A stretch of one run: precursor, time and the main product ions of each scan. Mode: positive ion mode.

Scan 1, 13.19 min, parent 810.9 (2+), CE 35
| m/z (Th) | int |
| ---: | ---: |
| 1221.7 | 11 |
| 1165.6 | 15 |
| 1164.6 | 25 |
| 1065.6 | 9 |
| 793.1 | 10 |
| 788.1 | 16 |
| 737.6 | 22 |
| 736.7 | 100 |
| 728.2 | 9 |
| 722.6 | 21 |
| 680.6 | 36 |
| 679.8 | 43 |
| 666.6 | 12 |
| 665.9 | 13 |

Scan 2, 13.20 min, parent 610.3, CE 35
| m/z (Th) | int |
| ---: | ---: |
| 591.5 | 4 |
| 578.3 | 8 |
| 577.3 | 20 |
| 449.3 | 23 |
| 448.3 | 98 |
| 436.2 | 15 |
| 398.3 | 24 |
| 397.3 | 100 |
| 396.2 | 6 |
| 368.2 | 12 |
| 365.3 | 8 |
| 236.2 | 12 |
| 224.3 | 4 |
| 195.1 | 19 |

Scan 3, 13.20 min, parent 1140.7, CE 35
| m/z (Th) | int |
| ---: | ---: |
| 1124.7 | 4 |
| 1123.8 | 11 |
| 1122.8 | 16 |
| 1121.7 | 34 |
| 1121.0 | 2 |
| 1111.6 | 2 |
| 1084.7 | 8 |
| 1083.7 | 29 |
| 1082.7 | 48 |
| 1081.6 | 100 |
| 1064.8 | 2 |
| 1054.6 | 3 |
| 1053.6 | 4 |
| 1010.5 | 2 |

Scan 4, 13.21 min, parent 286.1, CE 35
| m/z (Th) | int |
| ---: | ---: |
| 269.1 | 12 |
| 268.2 | 67 |
| 267.3 | 4 |
| 251.2 | 15 |
| 250.1 | 100 |
| 232.1 | 2 |
| 175.0 | 3 |
| 127.1 | 8 |
| 125.2 | 4 |
| 124.0 | 64 |
| 109.1 | 7 |
| 106.1 | 12 |

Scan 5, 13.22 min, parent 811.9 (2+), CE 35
| m/z (Th) | int |
| ---: | ---: |
| 1222.6 | 9 |
| 1165.6 | 8 |
| 1164.6 | 21 |
| 1065.5 | 11 |
| 793.1 | 8 |
| 788.9 | 5 |
| 788.1 | 17 |
| 737.6 | 27 |
| 736.6 | 100 |
| 727.6 | 5 |
| 722.8 | 15 |
| 681.1 | 13 |
| 680.1 | 53 |
| 666.1 | 15 |

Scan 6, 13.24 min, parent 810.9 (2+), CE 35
| m/z (Th) | int |
| ---: | ---: |
| 1221.7 | 9 |
| 1165.5 | 10 |
| 1164.6 | 21 |
| 1066.7 | 6 |
| 1065.5 | 7 |
| 788.7 | 10 |
| 787.9 | 10 |
| 737.6 | 25 |
| 736.6 | 100 |
| 727.7 | 6 |
| 722.7 | 13 |
| 681.1 | 11 |
| 680.0 | 53 |
| 666.1 | 17 |

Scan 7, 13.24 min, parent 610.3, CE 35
| m/z (Th) | int |
| ---: | ---: |
| 578.4 | 7 |
| 577.3 | 23 |
| 450.4 | 5 |
| 449.3 | 28 |
| 448.3 | 100 |
| 436.2 | 16 |
| 398.3 | 24 |
| 397.3 | 99 |
| 396.6 | 7 |
| 395.5 | 5 |
| 368.2 | 14 |
| 365.2 | 14 |
| 236.2 | 8 |
| 195.1 | 16 |

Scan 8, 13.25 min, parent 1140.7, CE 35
| m/z (Th) | int |
| ---: | ---: |
| 1124.7 | 3 |
| 1123.8 | 9 |
| 1122.7 | 17 |
| 1121.6 | 33 |
| 1112.7 | 2 |
| 1111.8 | 4 |
| 1084.5 | 7 |
| 1083.6 | 23 |
| 1082.6 | 56 |
| 1081.7 | 100 |
| 1010.5 | 8 |

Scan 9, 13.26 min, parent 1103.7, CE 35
| m/z (Th) | int |
| ---: | ---: |
| 1084.6 | 14 |
| 1083.5 | 24 |
| 1045.5 | 9 |
| 1044.5 | 21 |
| 1043.5 | 37 |
| 893.4 | 11 |
| 892.5 | 15 |
| 666.3 | 47 |
| 665.3 | 100 |
| 647.3 | 25 |
| 607.4 | 9 |
| 504.3 | 8 |
| 486.4 | 15 |
| 485.4 | 12 |

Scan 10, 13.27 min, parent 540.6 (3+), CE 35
| m/z (Th) | int |
| ---: | ---: |
| 738.6 | 3 |
| 737.2 | 98 |
| 736.4 | 100 |
| 680.8 | 8 |
| 679.8 | 3 |
| 583.1 | 6 |
| 519.8 | 4 |
| 509.8 | 18 |
| 498.1 | 9 |
| 491.6 | 20 |
| 474.8 | 4 |
| 456.5 | 4 |
| 453.7 | 6 |
| 412.8 | 4 |

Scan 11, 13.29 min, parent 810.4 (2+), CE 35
| m/z (Th) | int |
| ---: | ---: |
| 1221.7 | 15 |
| 1165.6 | 21 |
| 1164.5 | 28 |
| 1065.5 | 15 |
| 788.1 | 35 |
| 738.1 | 10 |
| 737.2 | 98 |
| 736.4 | 100 |
| 723.1 | 20 |
| 722.4 | 20 |
| 681.0 | 14 |
| 680.1 | 96 |
| 666.6 | 18 |
| 665.8 | 12 |

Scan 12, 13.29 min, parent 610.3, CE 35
| m/z (Th) | int |
| ---: | ---: |
| 578.3 | 8 |
| 577.4 | 24 |
| 449.3 | 26 |
| 448.3 | 100 |
| 437.2 | 5 |
| 436.2 | 13 |
| 398.3 | 21 |
| 397.3 | 97 |
| 396.6 | 9 |
| 368.3 | 10 |
| 366.3 | 5 |
| 365.3 | 10 |
| 236.1 | 8 |
| 195.1 | 16 |

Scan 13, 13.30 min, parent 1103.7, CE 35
| m/z (Th) | int |
| ---: | ---: |
| 1084.7 | 10 |
| 1083.7 | 20 |
| 1044.5 | 25 |
| 1043.4 | 35 |
| 893.5 | 8 |
| 892.4 | 16 |
| 667.4 | 7 |
| 666.4 | 33 |
| 665.4 | 100 |
| 648.3 | 8 |
| 647.3 | 19 |
| 607.3 | 7 |
| 486.4 | 6 |
| 485.4 | 10 |

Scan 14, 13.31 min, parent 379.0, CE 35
| m/z (Th) | int |
| ---: | ---: |
| 312.0 | 26 |
| 311.1 | 14 |
| 310.0 | 100 |

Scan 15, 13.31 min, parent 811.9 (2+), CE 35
| m/z (Th) | int |
| ---: | ---: |
| 1222.7 | 9 |
| 1221.6 | 12 |
| 1165.6 | 22 |
| 1164.6 | 28 |
| 1065.5 | 13 |
| 793.6 | 13 |
| 788.1 | 32 |
| 738.1 | 11 |
| 737.1 | 94 |
| 736.4 | 100 |
| 722.6 | 25 |
| 680.9 | 17 |
| 680.1 | 72 |
| 665.8 | 12 |

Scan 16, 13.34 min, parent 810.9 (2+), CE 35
| m/z (Th) | int |
| ---: | ---: |
| 1222.6 | 7 |
| 1221.6 | 12 |
| 1165.6 | 12 |
| 1164.6 | 21 |
| 1065.6 | 8 |
| 788.8 | 8 |
| 788.0 | 13 |
| 737.6 | 18 |
| 736.6 | 100 |
| 727.6 | 5 |
| 722.7 | 17 |
| 681.1 | 11 |
| 680.1 | 59 |
| 666.1 | 17 |

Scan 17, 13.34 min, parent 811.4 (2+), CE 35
| m/z (Th) | int |
| ---: | ---: |
| 1222.7 | 6 |
| 1221.6 | 7 |
| 1165.7 | 10 |
| 1164.6 | 15 |
| 1065.6 | 7 |
| 793.2 | 7 |
| 788.1 | 18 |
| 737.6 | 22 |
| 736.7 | 100 |
| 727.8 | 7 |
| 722.6 | 15 |
| 681.1 | 10 |
| 680.1 | 54 |
| 666.2 | 16 |

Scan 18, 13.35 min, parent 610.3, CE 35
| m/z (Th) | int |
| ---: | ---: |
| 592.3 | 5 |
| 578.3 | 10 |
| 577.3 | 26 |
| 449.3 | 25 |
| 448.3 | 100 |
| 436.2 | 14 |
| 399.4 | 4 |
| 398.3 | 31 |
| 397.2 | 100 |
| 368.3 | 11 |
| 366.3 | 5 |
| 365.4 | 14 |
| 236.2 | 9 |
| 195.1 | 15 |

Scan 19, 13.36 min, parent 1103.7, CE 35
| m/z (Th) | int |
| ---: | ---: |
| 1084.7 | 10 |
| 1083.6 | 15 |
| 1045.7 | 9 |
| 1044.6 | 24 |
| 1043.5 | 29 |
| 892.5 | 14 |
| 667.5 | 10 |
| 666.4 | 45 |
| 665.3 | 100 |
| 647.5 | 27 |
| 607.4 | 10 |
| 486.3 | 11 |
| 485.4 | 20 |
| 339.4 | 9 |

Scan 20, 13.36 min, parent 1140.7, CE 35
| m/z (Th) | int |
| ---: | ---: |
| 1124.8 | 4 |
| 1123.7 | 6 |
| 1122.6 | 19 |
| 1121.8 | 40 |
| 1111.7 | 3 |
| 1084.6 | 9 |
| 1083.7 | 18 |
| 1082.7 | 56 |
| 1081.7 | 100 |
| 1054.7 | 3 |
| 1053.8 | 2 |
| 1010.5 | 7 |
| 879.7 | 3 |

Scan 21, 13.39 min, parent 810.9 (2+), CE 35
| m/z (Th) | int |
| ---: | ---: |
| 1221.6 | 8 |
| 1165.5 | 10 |
| 1164.6 | 19 |
| 1065.5 | 9 |
| 793.2 | 8 |
| 788.7 | 8 |
| 787.9 | 11 |
| 737.5 | 15 |
| 736.6 | 100 |
| 722.6 | 15 |
| 681.1 | 9 |
| 680.1 | 62 |
| 666.6 | 7 |
| 665.9 | 9 |

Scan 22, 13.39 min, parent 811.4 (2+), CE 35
| m/z (Th) | int |
| ---: | ---: |
| 1221.6 | 8 |
| 1165.6 | 12 |
| 1164.6 | 19 |
| 1066.5 | 5 |
| 1065.5 | 8 |
| 793.3 | 10 |
| 788.2 | 17 |
| 737.6 | 20 |
| 736.7 | 100 |
| 728.1 | 7 |
| 722.6 | 12 |
| 681.1 | 13 |
| 680.1 | 54 |
| 666.1 | 16 |

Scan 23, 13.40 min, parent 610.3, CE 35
| m/z (Th) | int |
| ---: | ---: |
| 592.4 | 5 |
| 578.4 | 8 |
| 577.3 | 23 |
| 450.2 | 5 |
| 449.3 | 22 |
| 448.3 | 89 |
| 436.3 | 10 |
| 398.3 | 20 |
| 397.3 | 100 |
| 368.3 | 10 |
| 366.3 | 4 |
| 365.3 | 15 |
| 236.3 | 8 |
| 195.2 | 13 |

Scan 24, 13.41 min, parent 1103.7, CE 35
| m/z (Th) | int |
| ---: | ---: |
| 1084.7 | 14 |
| 1083.7 | 25 |
| 1045.5 | 8 |
| 1044.6 | 22 |
| 1043.5 | 32 |
| 893.3 | 11 |
| 892.1 | 12 |
| 667.4 | 9 |
| 666.4 | 39 |
| 665.3 | 100 |
| 647.4 | 28 |
| 607.4 | 11 |
| 486.4 | 8 |
| 485.3 | 11 |

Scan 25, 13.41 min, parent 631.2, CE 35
| m/z (Th) | int |
| ---: | ---: |
| 605.2 | 3 |
| 601.5 | 3 |
| 599.2 | 4 |
| 593.4 | 3 |
| 557.4 | 6 |
| 534.7 | 3 |
| 525.9 | 4 |
| 476.3 | 3 |
| 470.1 | 3 |
| 469.0 | 100 |
| 454.7 | 5 |
| 432.5 | 3 |
| 308.3 | 3 |
| 307.2 | 28 |

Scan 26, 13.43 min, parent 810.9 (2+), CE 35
| m/z (Th) | int |
| ---: | ---: |
| 1222.6 | 9 |
| 1221.6 | 13 |
| 1165.6 | 19 |
| 1164.6 | 31 |
| 1065.5 | 13 |
| 793.3 | 9 |
| 788.6 | 17 |
| 787.9 | 10 |
| 737.1 | 82 |
| 736.5 | 100 |
| 722.7 | 23 |
| 681.1 | 22 |
| 680.1 | 87 |
| 666.2 | 26 |

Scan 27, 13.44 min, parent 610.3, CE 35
| m/z (Th) | int |
| ---: | ---: |
| 592.2 | 6 |
| 578.5 | 7 |
| 577.4 | 17 |
| 449.3 | 20 |
| 448.2 | 100 |
| 436.3 | 11 |
| 399.3 | 4 |
| 398.3 | 23 |
| 397.3 | 97 |
| 368.3 | 11 |
| 366.3 | 5 |
| 365.2 | 12 |
| 236.1 | 6 |
| 195.1 | 17 |

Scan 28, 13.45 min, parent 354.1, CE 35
| m/z (Th) | int |
| ---: | ---: |
| 344.3 | 4 |
| 163.2 | 10 |
| 162.1 | 100 |
| 145.0 | 7 |

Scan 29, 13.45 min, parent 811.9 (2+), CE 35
| m/z (Th) | int |
| ---: | ---: |
| 1221.7 | 7 |
| 1165.6 | 11 |
| 1164.6 | 18 |
| 1065.6 | 7 |
| 793.8 | 7 |
| 792.9 | 6 |
| 788.2 | 15 |
| 737.6 | 25 |
| 736.6 | 100 |
| 722.6 | 14 |
| 680.9 | 11 |
| 680.1 | 58 |
| 666.7 | 9 |
| 665.9 | 11 |

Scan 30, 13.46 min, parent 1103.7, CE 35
| m/z (Th) | int |
| ---: | ---: |
| 1084.8 | 12 |
| 1083.8 | 14 |
| 1044.5 | 29 |
| 1043.5 | 40 |
| 893.6 | 9 |
| 892.4 | 15 |
| 667.5 | 8 |
| 666.4 | 35 |
| 665.3 | 100 |
| 648.4 | 10 |
| 647.3 | 19 |
| 607.4 | 12 |
| 486.3 | 11 |
| 485.3 | 11 |

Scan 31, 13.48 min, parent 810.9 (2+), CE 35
| m/z (Th) | int |
| ---: | ---: |
| 1221.6 | 10 |
| 1165.7 | 11 |
| 1164.6 | 19 |
| 1065.5 | 8 |
| 793.9 | 8 |
| 793.1 | 8 |
| 788.2 | 15 |
| 737.6 | 19 |
| 736.6 | 100 |
| 722.7 | 17 |
| 681.0 | 14 |
| 680.1 | 58 |
| 667.1 | 7 |
| 666.1 | 15 |

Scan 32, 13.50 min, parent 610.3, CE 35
| m/z (Th) | int |
| ---: | ---: |
| 578.4 | 7 |
| 577.3 | 21 |
| 450.4 | 5 |
| 449.3 | 24 |
| 448.2 | 92 |
| 436.3 | 12 |
| 434.3 | 4 |
| 398.3 | 18 |
| 397.3 | 100 |
| 368.3 | 10 |
| 366.4 | 4 |
| 365.2 | 18 |
| 236.2 | 10 |
| 195.2 | 16 |

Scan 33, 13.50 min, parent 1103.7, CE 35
| m/z (Th) | int |
| ---: | ---: |
| 1084.8 | 10 |
| 1083.6 | 29 |
| 1045.7 | 9 |
| 1044.6 | 25 |
| 1043.5 | 36 |
| 893.3 | 9 |
| 892.5 | 14 |
| 745.5 | 7 |
| 667.5 | 12 |
| 666.4 | 47 |
| 665.4 | 100 |
| 647.4 | 24 |
| 607.4 | 16 |
| 485.3 | 16 |

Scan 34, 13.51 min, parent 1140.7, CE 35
| m/z (Th) | int |
| ---: | ---: |
| 1124.7 | 5 |
| 1123.8 | 7 |
| 1122.7 | 18 |
| 1121.7 | 33 |
| 1084.7 | 6 |
| 1083.7 | 20 |
| 1082.7 | 68 |
| 1081.7 | 100 |
| 1055.5 | 3 |
| 1012.8 | 3 |
| 1011.9 | 2 |
| 1010.6 | 9 |

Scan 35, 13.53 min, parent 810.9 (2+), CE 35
| m/z (Th) | int |
| ---: | ---: |
| 1222.7 | 6 |
| 1221.7 | 7 |
| 1165.6 | 8 |
| 1164.7 | 20 |
| 1065.5 | 7 |
| 793.5 | 7 |
| 788.2 | 15 |
| 737.6 | 17 |
| 736.6 | 100 |
| 727.8 | 5 |
| 722.7 | 17 |
| 680.5 | 36 |
| 679.8 | 27 |
| 666.1 | 18 |

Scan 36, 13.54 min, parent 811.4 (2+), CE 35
| m/z (Th) | int |
| ---: | ---: |
| 1221.6 | 14 |
| 1165.6 | 23 |
| 1164.6 | 29 |
| 1065.6 | 12 |
| 793.3 | 17 |
| 788.1 | 29 |
| 737.1 | 100 |
| 736.4 | 97 |
| 723.1 | 17 |
| 722.3 | 18 |
| 680.6 | 62 |
| 679.9 | 53 |
| 666.6 | 15 |
| 665.8 | 17 |

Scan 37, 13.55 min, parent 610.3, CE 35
| m/z (Th) | int |
| ---: | ---: |
| 592.2 | 4 |
| 578.4 | 9 |
| 577.3 | 23 |
| 449.2 | 24 |
| 448.2 | 98 |
| 437.4 | 4 |
| 436.3 | 12 |
| 398.4 | 24 |
| 397.2 | 100 |
| 368.3 | 9 |
| 366.2 | 4 |
| 365.2 | 13 |
| 236.1 | 7 |
| 195.1 | 16 |

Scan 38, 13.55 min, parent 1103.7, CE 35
| m/z (Th) | int |
| ---: | ---: |
| 1084.6 | 19 |
| 1083.6 | 17 |
| 1045.4 | 10 |
| 1044.4 | 17 |
| 1043.5 | 36 |
| 892.7 | 13 |
| 891.8 | 8 |
| 666.3 | 51 |
| 665.3 | 100 |
| 648.2 | 9 |
| 647.5 | 22 |
| 607.4 | 16 |
| 486.4 | 18 |
| 485.3 | 13 |

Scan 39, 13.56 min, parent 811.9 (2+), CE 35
| m/z (Th) | int |
| ---: | ---: |
| 1222.7 | 10 |
| 1221.6 | 14 |
| 1165.6 | 19 |
| 1164.6 | 28 |
| 1065.6 | 11 |
| 788.2 | 23 |
| 738.0 | 13 |
| 737.1 | 100 |
| 736.4 | 91 |
| 728.0 | 9 |
| 722.7 | 25 |
| 681.1 | 20 |
| 680.1 | 91 |
| 666.1 | 23 |

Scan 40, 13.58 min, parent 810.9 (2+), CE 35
| m/z (Th) | int |
| ---: | ---: |
| 1221.6 | 19 |
| 1165.6 | 19 |
| 1164.6 | 30 |
| 1065.6 | 12 |
| 994.5 | 8 |
| 793.7 | 14 |
| 788.1 | 26 |
| 737.1 | 85 |
| 736.4 | 84 |
| 723.7 | 7 |
| 722.7 | 22 |
| 681.0 | 17 |
| 680.1 | 100 |
| 666.1 | 22 |

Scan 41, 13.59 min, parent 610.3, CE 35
| m/z (Th) | int |
| ---: | ---: |
| 591.4 | 4 |
| 578.4 | 7 |
| 577.4 | 23 |
| 449.3 | 25 |
| 448.3 | 94 |
| 436.1 | 12 |
| 398.3 | 19 |
| 397.3 | 100 |
| 396.5 | 6 |
| 368.2 | 11 |
| 366.3 | 4 |
| 365.3 | 13 |
| 236.2 | 7 |
| 195.1 | 16 |

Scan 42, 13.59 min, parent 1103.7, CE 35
| m/z (Th) | int |
| ---: | ---: |
| 1083.6 | 22 |
| 1045.6 | 8 |
| 1044.5 | 23 |
| 1043.5 | 32 |
| 892.4 | 13 |
| 667.4 | 8 |
| 666.3 | 51 |
| 665.4 | 100 |
| 648.4 | 13 |
| 647.3 | 16 |
| 607.4 | 11 |
| 504.2 | 9 |
| 486.2 | 11 |
| 485.3 | 9 |

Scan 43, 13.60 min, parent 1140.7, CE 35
| m/z (Th) | int |
| ---: | ---: |
| 1124.6 | 2 |
| 1123.6 | 4 |
| 1122.7 | 19 |
| 1121.7 | 37 |
| 1084.5 | 4 |
| 1083.7 | 18 |
| 1082.6 | 47 |
| 1081.7 | 100 |
| 1054.7 | 3 |
| 1053.5 | 6 |
| 1010.5 | 4 |

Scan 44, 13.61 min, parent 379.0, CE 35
| m/z (Th) | int |
| ---: | ---: |
| 312.0 | 28 |
| 311.1 | 14 |
| 310.0 | 100 |

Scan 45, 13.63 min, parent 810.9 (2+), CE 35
| m/z (Th) | int |
| ---: | ---: |
| 1222.6 | 6 |
| 1221.6 | 8 |
| 1165.6 | 12 |
| 1164.6 | 19 |
| 1065.5 | 10 |
| 793.3 | 8 |
| 788.1 | 16 |
| 737.5 | 16 |
| 736.6 | 100 |
| 722.6 | 12 |
| 680.5 | 34 |
| 679.9 | 35 |
| 666.6 | 10 |
| 665.9 | 10 |

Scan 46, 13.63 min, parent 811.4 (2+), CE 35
| m/z (Th) | int |
| ---: | ---: |
| 1222.7 | 6 |
| 1221.6 | 9 |
| 1165.6 | 10 |
| 1164.6 | 16 |
| 1065.6 | 6 |
| 793.2 | 8 |
| 788.1 | 16 |
| 737.6 | 17 |
| 736.7 | 100 |
| 727.7 | 5 |
| 722.7 | 20 |
| 681.1 | 8 |
| 680.1 | 54 |
| 666.2 | 15 |

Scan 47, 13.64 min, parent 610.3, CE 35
| m/z (Th) | int |
| ---: | ---: |
| 592.4 | 4 |
| 578.4 | 7 |
| 577.3 | 24 |
| 449.3 | 21 |
| 448.2 | 93 |
| 436.2 | 12 |
| 399.4 | 4 |
| 398.3 | 21 |
| 397.2 | 100 |
| 368.2 | 13 |
| 366.3 | 5 |
| 365.3 | 12 |
| 236.2 | 9 |
| 195.1 | 15 |

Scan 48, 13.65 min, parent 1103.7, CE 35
| m/z (Th) | int |
| ---: | ---: |
| 1084.7 | 10 |
| 1083.8 | 21 |
| 1044.6 | 18 |
| 1043.6 | 39 |
| 893.6 | 11 |
| 892.6 | 12 |
| 834.5 | 10 |
| 667.3 | 10 |
| 666.4 | 31 |
| 665.3 | 100 |
| 647.4 | 20 |
| 607.4 | 12 |
| 486.4 | 20 |
| 485.4 | 18 |

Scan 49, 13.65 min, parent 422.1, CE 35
| m/z (Th) | int |
| ---: | ---: |
| 404.1 | 3 |
| 391.0 | 3 |
| 377.3 | 7 |
| 376.3 | 39 |
| 249.3 | 13 |
| 248.2 | 92 |
| 231.2 | 12 |
| 230.1 | 100 |
| 204.1 | 9 |
| 203.2 | 3 |
| 202.3 | 4 |

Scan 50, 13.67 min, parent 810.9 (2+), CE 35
| m/z (Th) | int |
| ---: | ---: |
| 1222.8 | 6 |
| 1221.6 | 10 |
| 1165.6 | 8 |
| 1164.6 | 19 |
| 1065.5 | 8 |
| 793.3 | 9 |
| 788.6 | 9 |
| 787.9 | 9 |
| 737.6 | 12 |
| 736.7 | 100 |
| 722.7 | 15 |
| 680.5 | 26 |
| 679.9 | 33 |
| 666.1 | 13 |

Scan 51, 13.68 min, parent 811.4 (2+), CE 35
| m/z (Th) | int |
| ---: | ---: |
| 1222.6 | 11 |
| 1221.6 | 16 |
| 1165.6 | 18 |
| 1164.5 | 31 |
| 1065.5 | 13 |
| 793.2 | 11 |
| 788.1 | 33 |
| 737.1 | 79 |
| 736.4 | 100 |
| 723.2 | 17 |
| 722.4 | 17 |
| 681.1 | 20 |
| 680.1 | 90 |
| 666.1 | 28 |

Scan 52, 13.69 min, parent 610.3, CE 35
| m/z (Th) | int |
| ---: | ---: |
| 578.3 | 8 |
| 577.3 | 25 |
| 450.3 | 5 |
| 449.2 | 25 |
| 448.2 | 99 |
| 436.2 | 14 |
| 398.3 | 27 |
| 397.2 | 100 |
| 396.5 | 8 |
| 368.3 | 12 |
| 366.3 | 6 |
| 365.3 | 14 |
| 236.3 | 7 |
| 195.1 | 14 |

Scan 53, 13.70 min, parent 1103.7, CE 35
| m/z (Th) | int |
| ---: | ---: |
| 1084.6 | 11 |
| 1083.6 | 22 |
| 1044.5 | 21 |
| 1043.6 | 29 |
| 893.5 | 9 |
| 892.5 | 10 |
| 667.4 | 7 |
| 666.4 | 37 |
| 665.3 | 100 |
| 648.4 | 10 |
| 647.4 | 14 |
| 607.3 | 8 |
| 486.4 | 13 |
| 485.3 | 12 |

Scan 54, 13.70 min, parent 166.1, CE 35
| m/z (Th) | int |
| ---: | ---: |
| 149.1 | 6 |
| 121.1 | 10 |
| 120.1 | 100 |

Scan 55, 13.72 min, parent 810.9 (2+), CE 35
| m/z (Th) | int |
| ---: | ---: |
| 1222.6 | 7 |
| 1221.6 | 10 |
| 1165.6 | 14 |
| 1164.6 | 20 |
| 1065.5 | 10 |
| 994.5 | 5 |
| 793.2 | 9 |
| 788.1 | 18 |
| 737.5 | 24 |
| 736.6 | 100 |
| 722.7 | 22 |
| 681.0 | 12 |
| 680.1 | 59 |
| 666.2 | 20 |

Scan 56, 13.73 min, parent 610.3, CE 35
| m/z (Th) | int |
| ---: | ---: |
| 592.4 | 5 |
| 578.4 | 5 |
| 577.4 | 20 |
| 449.2 | 24 |
| 448.2 | 91 |
| 436.3 | 12 |
| 398.3 | 23 |
| 397.2 | 100 |
| 368.3 | 11 |
| 366.2 | 6 |
| 365.2 | 13 |
| 236.3 | 7 |
| 195.1 | 18 |
| 174.2 | 4 |

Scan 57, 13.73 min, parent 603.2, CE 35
| m/z (Th) | int |
| ---: | ---: |
| 593.0 | 4 |
| 587.2 | 3 |
| 586.3 | 6 |
| 585.2 | 13 |
| 557.3 | 4 |
| 507.4 | 2 |
| 412.3 | 18 |
| 411.2 | 100 |
| 395.2 | 7 |
| 394.1 | 29 |
| 313.0 | 3 |
| 296.2 | 2 |
| 295.2 | 12 |

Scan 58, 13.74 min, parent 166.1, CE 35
| m/z (Th) | int |
| ---: | ---: |
| 149.1 | 6 |
| 121.1 | 10 |
| 120.1 | 100 |

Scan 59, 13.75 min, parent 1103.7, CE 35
| m/z (Th) | int |
| ---: | ---: |
| 1084.7 | 12 |
| 1083.7 | 20 |
| 1044.5 | 23 |
| 1043.4 | 29 |
| 893.6 | 9 |
| 892.6 | 7 |
| 891.6 | 7 |
| 667.4 | 9 |
| 666.3 | 48 |
| 665.4 | 100 |
| 647.4 | 27 |
| 607.2 | 11 |
| 486.4 | 14 |
| 485.4 | 14 |

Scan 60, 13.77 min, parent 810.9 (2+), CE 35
| m/z (Th) | int |
| ---: | ---: |
| 1222.7 | 6 |
| 1221.6 | 8 |
| 1165.6 | 10 |
| 1164.6 | 15 |
| 1065.6 | 10 |
| 793.3 | 8 |
| 788.1 | 23 |
| 737.6 | 15 |
| 736.7 | 100 |
| 727.6 | 6 |
| 722.6 | 15 |
| 681.1 | 12 |
| 680.1 | 54 |
| 666.1 | 16 |

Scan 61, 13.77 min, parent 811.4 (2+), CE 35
| m/z (Th) | int |
| ---: | ---: |
| 1221.6 | 8 |
| 1165.6 | 12 |
| 1164.7 | 14 |
| 1065.5 | 7 |
| 794.1 | 5 |
| 793.2 | 8 |
| 788.2 | 14 |
| 737.7 | 16 |
| 736.7 | 100 |
| 727.8 | 7 |
| 722.7 | 16 |
| 680.6 | 29 |
| 679.9 | 32 |
| 666.2 | 16 |

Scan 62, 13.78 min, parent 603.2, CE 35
| m/z (Th) | int |
| ---: | ---: |
| 586.3 | 9 |
| 585.3 | 16 |
| 557.3 | 4 |
| 412.3 | 21 |
| 411.2 | 100 |
| 395.3 | 6 |
| 394.2 | 26 |
| 313.1 | 2 |
| 296.2 | 2 |
| 295.2 | 14 |

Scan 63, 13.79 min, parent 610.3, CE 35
| m/z (Th) | int |
| ---: | ---: |
| 592.3 | 4 |
| 578.4 | 9 |
| 577.4 | 25 |
| 449.3 | 21 |
| 448.3 | 99 |
| 436.3 | 11 |
| 398.3 | 26 |
| 397.3 | 100 |
| 368.2 | 10 |
| 366.3 | 4 |
| 365.3 | 13 |
| 236.3 | 8 |
| 224.3 | 4 |
| 195.1 | 16 |

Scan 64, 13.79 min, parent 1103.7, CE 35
| m/z (Th) | int |
| ---: | ---: |
| 1084.6 | 10 |
| 1083.6 | 24 |
| 1044.6 | 19 |
| 1043.5 | 32 |
| 892.5 | 10 |
| 667.4 | 9 |
| 666.4 | 39 |
| 665.3 | 100 |
| 647.3 | 27 |
| 632.3 | 7 |
| 607.1 | 7 |
| 486.5 | 8 |
| 485.5 | 15 |
| 339.3 | 7 |

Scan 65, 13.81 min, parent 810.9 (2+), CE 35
| m/z (Th) | int |
| ---: | ---: |
| 1221.6 | 16 |
| 1165.5 | 21 |
| 1164.6 | 37 |
| 1065.5 | 18 |
| 788.2 | 41 |
| 737.1 | 100 |
| 736.4 | 95 |
| 727.7 | 15 |
| 723.1 | 18 |
| 722.3 | 16 |
| 681.0 | 20 |
| 680.0 | 89 |
| 666.6 | 18 |
| 666.0 | 20 |

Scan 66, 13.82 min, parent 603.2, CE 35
| m/z (Th) | int |
| ---: | ---: |
| 586.2 | 10 |
| 585.2 | 11 |
| 557.3 | 4 |
| 412.2 | 20 |
| 411.3 | 100 |
| 395.3 | 7 |
| 394.3 | 30 |
| 295.1 | 13 |

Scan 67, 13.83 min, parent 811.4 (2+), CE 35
| m/z (Th) | int |
| ---: | ---: |
| 1221.6 | 12 |
| 1165.6 | 19 |
| 1164.6 | 29 |
| 1065.6 | 14 |
| 793.6 | 15 |
| 788.2 | 32 |
| 737.1 | 100 |
| 736.3 | 90 |
| 727.7 | 9 |
| 722.5 | 23 |
| 680.6 | 57 |
| 679.9 | 51 |
| 666.6 | 16 |
| 665.9 | 13 |

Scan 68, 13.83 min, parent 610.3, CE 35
| m/z (Th) | int |
| ---: | ---: |
| 592.4 | 4 |
| 591.4 | 5 |
| 578.3 | 8 |
| 577.3 | 26 |
| 450.4 | 4 |
| 449.3 | 24 |
| 448.3 | 100 |
| 436.2 | 10 |
| 398.3 | 23 |
| 397.3 | 92 |
| 368.3 | 10 |
| 365.4 | 12 |
| 236.3 | 7 |
| 195.1 | 15 |

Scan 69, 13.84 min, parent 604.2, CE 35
| m/z (Th) | int |
| ---: | ---: |
| 587.2 | 3 |
| 586.4 | 8 |
| 585.2 | 14 |
| 557.4 | 3 |
| 442.3 | 2 |
| 413.3 | 4 |
| 412.3 | 21 |
| 411.2 | 100 |
| 395.2 | 7 |
| 394.1 | 22 |
| 296.1 | 3 |
| 295.1 | 12 |

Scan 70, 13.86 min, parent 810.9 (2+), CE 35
| m/z (Th) | int |
| ---: | ---: |
| 1222.7 | 6 |
| 1221.6 | 6 |
| 1165.6 | 13 |
| 1164.6 | 21 |
| 1065.5 | 7 |
| 994.4 | 7 |
| 788.2 | 20 |
| 737.5 | 21 |
| 736.6 | 100 |
| 728.0 | 7 |
| 722.7 | 16 |
| 681.0 | 15 |
| 680.1 | 62 |
| 666.1 | 20 |

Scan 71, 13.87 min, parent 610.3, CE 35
| m/z (Th) | int |
| ---: | ---: |
| 593.4 | 5 |
| 578.4 | 11 |
| 577.3 | 24 |
| 450.2 | 4 |
| 449.3 | 27 |
| 448.2 | 96 |
| 436.2 | 14 |
| 399.4 | 5 |
| 398.3 | 23 |
| 397.2 | 100 |
| 368.2 | 14 |
| 365.3 | 14 |
| 236.2 | 8 |
| 195.2 | 18 |

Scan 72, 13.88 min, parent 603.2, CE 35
| m/z (Th) | int |
| ---: | ---: |
| 586.3 | 13 |
| 585.3 | 11 |
| 584.6 | 3 |
| 557.2 | 3 |
| 429.1 | 2 |
| 412.4 | 23 |
| 411.3 | 100 |
| 395.3 | 5 |
| 394.2 | 23 |
| 296.2 | 2 |
| 295.1 | 12 |

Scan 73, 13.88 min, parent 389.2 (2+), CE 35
| m/z (Th) | int |
| ---: | ---: |
| 470.3 | 4 |
| 380.6 | 3 |
| 357.8 | 3 |
| 352.5 | 5 |
| 351.7 | 11 |
| 325.8 | 8 |
| 324.9 | 100 |
| 316.8 | 2 |
| 315.9 | 12 |
| 273.3 | 10 |
| 264.5 | 3 |

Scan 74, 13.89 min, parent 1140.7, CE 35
| m/z (Th) | int |
| ---: | ---: |
| 1124.7 | 5 |
| 1123.7 | 13 |
| 1122.7 | 17 |
| 1121.7 | 35 |
| 1112.6 | 3 |
| 1084.7 | 3 |
| 1083.6 | 22 |
| 1082.6 | 60 |
| 1081.7 | 100 |
| 1054.9 | 3 |
| 1053.6 | 3 |
| 1011.9 | 5 |
| 1010.8 | 6 |
| 879.7 | 2 |

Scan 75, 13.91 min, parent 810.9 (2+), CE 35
| m/z (Th) | int |
| ---: | ---: |
| 1221.7 | 15 |
| 1165.7 | 19 |
| 1164.6 | 33 |
| 1066.6 | 13 |
| 1065.5 | 14 |
| 793.3 | 13 |
| 788.2 | 31 |
| 737.1 | 93 |
| 736.5 | 100 |
| 728.1 | 13 |
| 722.7 | 19 |
| 681.1 | 14 |
| 680.1 | 90 |
| 666.2 | 36 |

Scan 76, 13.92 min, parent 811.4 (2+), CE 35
| m/z (Th) | int |
| ---: | ---: |
| 1221.7 | 7 |
| 1166.7 | 4 |
| 1165.6 | 11 |
| 1164.6 | 16 |
| 1065.5 | 8 |
| 793.5 | 6 |
| 788.1 | 15 |
| 737.6 | 21 |
| 736.6 | 100 |
| 722.7 | 15 |
| 680.5 | 28 |
| 679.8 | 27 |
| 666.6 | 8 |
| 665.9 | 8 |

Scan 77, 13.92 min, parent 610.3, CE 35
| m/z (Th) | int |
| ---: | ---: |
| 592.3 | 4 |
| 578.3 | 8 |
| 577.3 | 22 |
| 449.3 | 22 |
| 448.3 | 99 |
| 436.2 | 12 |
| 398.2 | 24 |
| 397.2 | 100 |
| 395.3 | 4 |
| 368.1 | 12 |
| 366.2 | 5 |
| 365.2 | 11 |
| 236.2 | 6 |
| 195.1 | 19 |

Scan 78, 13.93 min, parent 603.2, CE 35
| m/z (Th) | int |
| ---: | ---: |
| 587.4 | 2 |
| 586.3 | 12 |
| 585.2 | 19 |
| 557.2 | 5 |
| 412.3 | 22 |
| 411.3 | 100 |
| 395.3 | 8 |
| 394.2 | 31 |
| 296.1 | 4 |
| 295.1 | 18 |

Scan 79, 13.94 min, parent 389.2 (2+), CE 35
| m/z (Th) | int |
| ---: | ---: |
| 470.3 | 3 |
| 380.7 | 2 |
| 357.9 | 2 |
| 352.5 | 7 |
| 351.7 | 17 |
| 325.8 | 8 |
| 324.9 | 100 |
| 323.9 | 3 |
| 316.9 | 3 |
| 315.9 | 21 |
| 273.3 | 8 |
| 264.4 | 2 |

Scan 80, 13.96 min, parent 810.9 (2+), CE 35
| m/z (Th) | int |
| ---: | ---: |
| 1221.5 | 9 |
| 1165.6 | 11 |
| 1164.6 | 17 |
| 1065.6 | 8 |
| 793.1 | 6 |
| 788.1 | 17 |
| 737.6 | 20 |
| 736.6 | 100 |
| 728.2 | 7 |
| 722.7 | 18 |
| 681.1 | 8 |
| 680.1 | 57 |
| 666.5 | 8 |
| 665.9 | 10 |

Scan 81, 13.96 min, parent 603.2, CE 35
| m/z (Th) | int |
| ---: | ---: |
| 586.3 | 11 |
| 585.2 | 16 |
| 557.3 | 3 |
| 412.4 | 19 |
| 411.2 | 100 |
| 395.2 | 5 |
| 394.2 | 24 |
| 313.0 | 3 |
| 295.1 | 16 |

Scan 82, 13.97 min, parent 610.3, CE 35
| m/z (Th) | int |
| ---: | ---: |
| 592.5 | 6 |
| 578.4 | 9 |
| 577.4 | 22 |
| 449.4 | 24 |
| 448.3 | 95 |
| 436.1 | 15 |
| 399.4 | 4 |
| 398.3 | 28 |
| 397.3 | 100 |
| 368.4 | 9 |
| 366.4 | 4 |
| 365.2 | 14 |
| 236.2 | 7 |
| 195.2 | 12 |

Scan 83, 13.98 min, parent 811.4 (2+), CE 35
| m/z (Th) | int |
| ---: | ---: |
| 1221.7 | 8 |
| 1165.6 | 12 |
| 1164.6 | 18 |
| 1066.6 | 6 |
| 1065.6 | 11 |
| 794.0 | 7 |
| 788.2 | 20 |
| 737.5 | 17 |
| 736.7 | 100 |
| 727.9 | 6 |
| 722.6 | 13 |
| 681.0 | 14 |
| 680.1 | 53 |
| 666.2 | 17 |

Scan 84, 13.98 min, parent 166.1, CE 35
| m/z (Th) | int |
| ---: | ---: |
| 149.1 | 5 |
| 121.1 | 9 |
| 120.1 | 100 |

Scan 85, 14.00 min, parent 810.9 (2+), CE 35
| m/z (Th) | int |
| ---: | ---: |
| 1222.6 | 11 |
| 1221.7 | 14 |
| 1165.6 | 26 |
| 1164.6 | 35 |
| 1065.5 | 16 |
| 788.1 | 30 |
| 737.1 | 97 |
| 736.4 | 100 |
| 727.9 | 17 |
| 722.7 | 30 |
| 680.6 | 57 |
| 679.8 | 61 |
| 666.6 | 20 |
| 665.9 | 15 |

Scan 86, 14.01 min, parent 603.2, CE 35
| m/z (Th) | int |
| ---: | ---: |
| 586.3 | 10 |
| 585.2 | 12 |
| 557.2 | 3 |
| 412.3 | 23 |
| 411.2 | 100 |
| 395.2 | 6 |
| 394.2 | 27 |
| 313.2 | 2 |
| 295.1 | 15 |

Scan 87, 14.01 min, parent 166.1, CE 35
| m/z (Th) | int |
| ---: | ---: |
| 149.0 | 5 |
| 121.1 | 10 |
| 120.1 | 100 |

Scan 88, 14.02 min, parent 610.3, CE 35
| m/z (Th) | int |
| ---: | ---: |
| 592.5 | 5 |
| 578.3 | 7 |
| 577.3 | 22 |
| 449.3 | 20 |
| 448.3 | 100 |
| 436.2 | 13 |
| 398.3 | 26 |
| 397.3 | 94 |
| 396.2 | 4 |
| 368.3 | 11 |
| 366.3 | 5 |
| 365.3 | 11 |
| 236.2 | 9 |
| 195.1 | 16 |

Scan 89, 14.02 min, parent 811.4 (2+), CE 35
| m/z (Th) | int |
| ---: | ---: |
| 1222.6 | 9 |
| 1221.6 | 13 |
| 1165.6 | 17 |
| 1164.6 | 29 |
| 1065.5 | 13 |
| 793.3 | 10 |
| 788.7 | 12 |
| 787.8 | 16 |
| 737.1 | 96 |
| 736.4 | 100 |
| 722.6 | 22 |
| 681.0 | 17 |
| 680.1 | 86 |
| 666.1 | 27 |

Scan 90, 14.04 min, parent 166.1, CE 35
| m/z (Th) | int |
| ---: | ---: |
| 149.0 | 4 |
| 121.1 | 9 |
| 120.0 | 100 |

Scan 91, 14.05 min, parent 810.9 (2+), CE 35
| m/z (Th) | int |
| ---: | ---: |
| 1222.7 | 8 |
| 1221.7 | 9 |
| 1165.6 | 10 |
| 1164.6 | 18 |
| 1065.6 | 9 |
| 793.7 | 7 |
| 788.1 | 16 |
| 737.5 | 22 |
| 736.6 | 100 |
| 727.7 | 6 |
| 722.6 | 18 |
| 681.1 | 12 |
| 680.1 | 60 |
| 666.1 | 22 |

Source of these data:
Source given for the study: Solanum melongena
Instrument: LTQ-FT (Thermo Fisher Scientific)
Run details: tissue: fruit; organism: Solanum melongena; cultivar: Senryounigou
Data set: Comparison of metabolites among eggplant fruit tissues
